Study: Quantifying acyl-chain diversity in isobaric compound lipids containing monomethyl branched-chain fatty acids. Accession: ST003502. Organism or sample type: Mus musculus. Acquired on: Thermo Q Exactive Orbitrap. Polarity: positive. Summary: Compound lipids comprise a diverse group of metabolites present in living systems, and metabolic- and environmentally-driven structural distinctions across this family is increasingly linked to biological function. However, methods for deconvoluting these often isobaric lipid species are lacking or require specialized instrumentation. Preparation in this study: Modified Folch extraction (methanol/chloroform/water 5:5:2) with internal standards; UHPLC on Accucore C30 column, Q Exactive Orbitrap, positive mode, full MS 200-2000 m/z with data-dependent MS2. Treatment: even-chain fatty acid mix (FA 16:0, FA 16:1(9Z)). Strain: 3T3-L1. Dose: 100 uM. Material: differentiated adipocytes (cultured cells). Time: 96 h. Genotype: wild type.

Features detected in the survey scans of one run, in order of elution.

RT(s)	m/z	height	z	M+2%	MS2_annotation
1533	827.708	2.6e7	1	20	C51H96O6 [M+Na]+
1534	880.827	8.0e6	1	18
1534	537.487	2.6e6	1	-	C34H65O4+
1535	796.738	3.7e8	1	16	TG 46:0, C49H94O6 [M+NH4]+
1535	523.471	1.5e7	1	6	C33H63O4+
1535	801.693	5.8e6	1	17	C49H94NaO6+
1535	853.802	4.3e6	1	-
1536	866.815	1.2e7	1	20
1536	860.769	5.4e6	1	-	C54H98O6 [M+NH4]+
1536	804.743	3.7e6	1	-	C51H98NO5+
1541	820.738	1.3e7	1	-
1541	808.738	7.7e6	1	-
1541	834.754	7.5e6	1	-
1541	846.753	4.3e6	1	-
1541	794.722	3.8e6	1	-
1541	818.723	3.3e6	1	-
1542	912.800	3.4e6	1	-	C58H102O6 [M+NH4]+
1543	810.754	2.5e7	-	-
1543	886.785	5.5e6	1	-
1543	812.760	4.1e6	1	-
1543	916.831	3.3e6	1	-
1543	958.878	2.8e6	1	21
1544	888.800	9.5e7	1	27	TG 53:3, C56H102O6 [M+NH4]+
1544	893.755	6.4e6	1	21
1544	882.790	4.2e6	1	26	C57H104NO5+
1546	883.714	3.0e6	1	26	C54H100KO6+
1547	867.739	2.1e7	1	18
1547	905.835	4.5e6	-	-
1548	862.785	5.0e8	1	21	TG 51:2, C54H100O6 [M+NH4]+
1548	946.878	8.8e6	1	24
1548	926.816	4.1e6	1	28	C59H108NO6+
1548	589.518	3.2e6	1	-
1548	932.863	1.7e7	1	21
1548	918.847	9.6e6	1	-
1549	1686.476	2.7e6	1	75
1550	577.518	7.4e6	1	9	C37H69O4+
1551	563.503	1.8e7	1	-	C36H67O4+
1552	836.770	9.1e8	1	18	TG 49:1, C52H98O6 [M+NH4]+
1552	906.847	3.6e7	1	22
1552	892.831	2.0e7	1	-
1552	920.862	1.9e7	1	19
1552	879.819	6.8e6	-	-
1552	1660.460	4.4e6	1	70
1552	837.838	2.6e6	-	-
1553	841.724	3.0e7	1	19	C52H98O6 [M+Na]+
1553	900.800	1.2e7	1	-
1553	549.487	4.4e6	1	-
1553	857.698	4.3e6	1	23
1554	551.503	1.0e7	1	9	C35H67O4+
1554	565.519	3.5e6	1	9
1555	810.754	4.7e8	1	16
1555	880.831	1.8e7	1	19
1555	537.487	1.8e7	1	7	C34H65O4+
1555	815.709	1.3e7	1	16
1555	866.814	1.1e7	1	21
1555	894.846	1.1e7	1	16
1555	806.759	8.6e6	1	18	C51H96O5 [M+NH4]+
1555	535.508	7.4e6	1	7
1555	1634.445	3.7e6	1	70
1556	874.784	1.3e7	1	-
1557	822.753	2.1e7	1	-	TG 48:1, C51H96O6 [M+NH4]+
1557	820.737	8.0e6	1	-
1557	834.753	3.6e6	1	-
1557	818.721	3.3e6	-	-
1557	846.753	3.1e6	1	-
1557	808.736	3.0e6	1	-
1557	796.738	2.6e6	-	-	TG 46:0, C49H94O6 [M+NH4]+
1559	780.743	4.5e6	1	16	C49H94O5 [M+NH4]+
1560	820.737	6.0e6	1	-
1561	822.753	1.2e7	1	-
1561	792.743	2.6e6	1	16	C50H98NO5+
1563	436.341	3.5e6	1	-	C26H46NO4+
1563	413.265	2.6e6	1	-
1564	907.771	8.4e6	1	21
1564	926.816	5.1e6	1	-	C59H104O6 [M+NH4]+
1565	930.846	4.1e6	1	-
1566	902.816	1.3e8	1	27	TG 54:3, C57H104O6 [M+NH4]+
1566	928.829	3.5e6	1	-
1566	972.894	3.0e6	1	23
1567	900.800	8.5e6	1	-
1567	826.776	4.6e6	-	-
1567	603.534	5.6e6	1	-	C39H71O4+
1567	897.729	3.2e6	1	23	C55H102KO6+
1568	876.800	5.6e8	1	20	TG 52:2, C55H102O6 [M+NH4]+
1568	881.755	2.2e7	1	21
1568	932.862	1.0e7	1	-	C59H114NO6+
1568	918.847	7.4e6	1	-
1568	1740.523	2.6e6	1	67
1569	946.878	1.8e7	1	24
1569	960.894	1.1e7	1	26
1571	1714.507	3.0e6	1	87
1573	577.518	3.2e7	1	8	C37H69O4+
1573	850.785	1.1e9	1	19
1573	920.862	3.7e7	1	22
1573	855.739	2.9e7	1	18
1573	906.847	2.2e7	1	-
1573	934.878	2.1e7	1	23
1573	892.831	1.3e7	1	-
1573	1688.491	5.9e6	1	76
1574	822.753	5.5e6	1	-
1574	848.769	4.6e6	1	-	TG 50:2, C53H98O6 [M+NH4]+
1574	871.713	4.2e6	1	26
1574	820.737	3.6e6	-	-	TG 48:2, C51H94O6 [M+NH4]+
1576	820.775	3.3e6	1	-
1576	882.790	3.1e6	1	-
1577	850.854	2.6e6	1	-
1578	551.502	5.0e7	1	8	C35H67O4+
1578	894.847	3.3e7	1	-
1578	908.861	1.5e7	-	-
1579	824.770	8.8e8	1	17
1579	1662.476	3.6e6	1	81
1579	829.724	1.9e7	1	15
1579	880.831	1.7e7	1	18
1580	822.753	9.7e6	1	-
1580	848.769	6.4e6	1	-
1580	836.767	5.0e6	-	-
1580	820.738	4.6e6	1	-
1580	862.784	2.7e6	-	-
1581	909.866	9.9e6	1	-
1581	867.818	6.2e6	1	9
1581	1636.460	5.0e6	1	71
1581	824.704	3.6e6	1	-
1582	794.758	6.0e6	1	17	C50H96O5 [M+NH4]+
1582	845.698	3.8e6	1	22
1582	832.774	2.8e6	1	-
1584	523.508	2.9e6	1	10	C34H67O3+
1585	806.759	7.7e6	1	14	C51H100NO5+
1585	549.487	5.8e6	1	-
1588	916.831	8.4e6	1	-	TG 55:3, C58H106O6 [M+NH4]+
1588	910.821	2.8e6	1	25	C59H108NO5+
1589	838.785	2.7e7	1	17	TG 49:0, C52H100O6 [M+NH4]+
1592	895.771	6.4e6	1	22
1592	918.844	4.3e6	1	-
1592	890.816	8.4e7	1	23	TG 53:2, C56H104O6 [M+NH4]+
1592	884.806	5.2e6	1	22
1597	864.801	2.8e8	1	20	TG 51:1, C54H102O6 [M+NH4]+
1597	869.755	1.6e7	1	18
1597	934.878	7.7e6	1	23
1597	893.831	7.4e6	-	-
1597	920.862	6.3e6	1	-
1597	948.894	5.8e6	1	22
1597	906.846	5.3e6	1	-
1597	561.523	3.6e6	1	-	C37H69O3+
1597	591.534	3.4e6	1	11	C38H71O4+
1597	885.730	3.0e6	1	18	C54H102KO6+
1597	577.518	2.7e6	1	-	C37H69O4+
1598	928.831	2.9e6	1	-	C59H110NO6+
1598	834.790	1.5e7	1	18	C53H100O5 [M+NH4]+
1599	563.539	5.7e6	1	6
1602	565.518	5.9e6	1	9	C36H69O4+
1602	551.503	3.2e6	1	9	C35H67O4+
1603	838.785	2.1e8	1	17	TG 49:0, C52H100O6 [M+NH4]+
1603	843.740	1.0e7	1	19
1603	908.862	6.4e6	1	21	C57H114NO6+
1603	894.845	4.9e6	1	19
1603	880.829	4.7e6	1	17
1603	922.878	4.2e6	1	23
1603	902.816	4.1e6	1	-	C57H108NO6+
1604	808.774	2.3e7	1	17	C51H98O5 [M+NH4]+
1604	535.508	1.4e7	1	-
1604	791.748	3.1e6	1	17
1604	549.487	2.9e6	1	-
1605	537.524	1.1e7	1	10
1606	813.730	3.9e6	1	17
1609	509.492	5.2e6	1	7	C33H65O3+
1609	782.759	5.1e6	1	15	C49H96O5 [M+NH4]+
1611	930.847	8.2e6	1	-
1614	932.859	3.9e6	1	-
1615	909.787	6.1e6	1	24
1616	904.832	6.4e7	1	24	TG 54:2, C57H106O6 [M+NH4]+
1619	907.846	5.3e6	-	-	C56H111N2O6+
1619	934.878	4.5e6	1	-
1619	962.909	4.2e6	1	27
1620	878.816	1.9e8	1	19	TG 52:1, C55H104O6 [M+NH4]+
1620	883.771	1.2e7	1	19
1620	948.894	5.5e6	1	24
1620	920.862	4.0e6	1	-
1620	848.806	3.0e6	1	-
1620	605.549	2.6e6	1	11	C39H73O4+
1622	822.753	3.2e6	1	-	TG 48:1, C51H96O6 [M+NH4]+
1622	850.783	2.7e6	-	-
1626	852.801	1.8e8	1	19
1626	822.790	8.9e6	1	15
1626	922.878	5.4e6	1	22
1626	579.534	5.3e6	1	8	C37H71O4+
1626	908.862	4.4e6	1	21	C57H114NO6+
1626	936.893	4.1e6	1	21	C59H118NO6+
1626	549.523	4.0e6	1	-
1626	894.845	3.9e6	1	21
1627	857.755	1.1e7	1	19
1630	834.790	4.2e6	1	17	C53H104NO5+
1630	577.518	2.8e6	1	-	C37H69O4+
1633	523.508	8.2e6	1	7	C34H67O3+
1633	796.774	6.2e6	1	17	C50H98O5 [M+NH4]+
1633	537.523	4.1e6	1	7
1636	822.753	2.0e7	1	-	C51H100NO6+
1636	850.784	1.7e7	1	-	C53H104NO6+
1636	824.768	1.4e7	1	15
1636	820.738	1.3e7	1	-
1636	848.769	1.3e7	1	-	C53H102NO6+
1636	836.768	7.5e6	1	-	TG 49:1, C52H98O6 [M+NH4]+
1636	876.800	6.8e6	1	-
1636	918.847	6.1e6	1	28	C58H112NO6+
1636	864.799	5.3e6	1	-
1636	834.753	5.0e6	1	-
1636	808.738	4.9e6	1	-
1636	846.754	4.6e6	1	-
1636	838.783	4.4e6	1	15
1636	551.503	4.3e6	1	7	C35H67O4+
1636	794.723	4.2e6	1	-
1636	866.815	4.1e6	1	16
1636	862.784	3.8e6	1	-
1636	818.723	3.8e6	1	-
1636	810.752	3.3e6	1	16
1636	874.784	3.0e6	1	-
1636	808.774	2.9e6	1	13
1636	806.723	2.6e6	1	-
1644	862.822	6.3e6	1	-	C55H108NO5+
1644	892.832	1.8e7	1	23	TG 53:1, C56H106O6 [M+NH4]+
1650	836.806	1.5e7	1	18	C53H102O5 [M+NH4]+
1650	563.539	1.1e7	1	-
1650	841.761	4.0e6	1	19
1651	866.816	1.8e7	1	19
1651	822.753	3.5e6	1	-
1657	537.524	2.7e7	1	8
1657	810.790	1.6e7	1	17
1657	815.745	5.0e6	1	17
1657	958.879	3.5e6	1	26	TG 58:3, C61H112O6 [M+NH4]+
1658	551.503	2.7e6	1	7	C35H67O4+
1658	793.764	2.7e6	1	18	C51H100O5 [M+H]+
1660	932.863	7.1e6	1	23	TG 56:2, C59H110O6 [M+NH4]+
1669	906.848	1.4e7	1	20	TG 54:1, C57H108O6 [M+NH4]+
1669	822.753	1.2e7	1	-	TG 48:1, C51H96O6 [M+NH4]+
1669	820.738	9.7e6	1	-
1669	848.769	8.5e6	1	-	C53H98O6 [M+NH4]+
1669	850.783	7.3e6	1	28
1669	824.767	5.4e6	1	13
1669	836.769	3.8e6	1	-
1669	834.754	3.7e6	1	-
1669	846.754	3.3e6	1	-
1669	818.723	3.3e6	1	-
1669	808.738	3.2e6	1	-
1669	876.800	3.1e6	1	-
1669	794.722	2.9e6	1	-
1676	880.832	1.4e7	1	19	TG 52:0, C55H106O6 [M+NH4]+
1706	960.895	2.6e6	1	26	TG 58:2, C61H114O6 [M+NH4]+
1716	822.753	7.2e6	1	-	TG 48:1, C51H96O6 [M+NH4]+
1716	848.769	5.0e6	1	-
1716	820.738	4.5e6	1	-
1716	850.784	4.3e6	1	23
1716	824.767	3.1e6	1	14
1723	822.753	4.1e6	1	-	C51H96O6 [M+NH4]+
1723	820.738	3.4e6	1	-	TG 48:2, C51H94O6 [M+NH4]+
1723	848.769	2.7e6	1	-
1731	822.753	3.6e6	1	-
1731	820.738	3.0e6	1	-
1731	848.769	2.6e6	1	-	TG 50:2, C53H98O6 [M+NH4]+
1789	822.754	2.6e6	1	-
1843	822.753	3.5e6	1	-
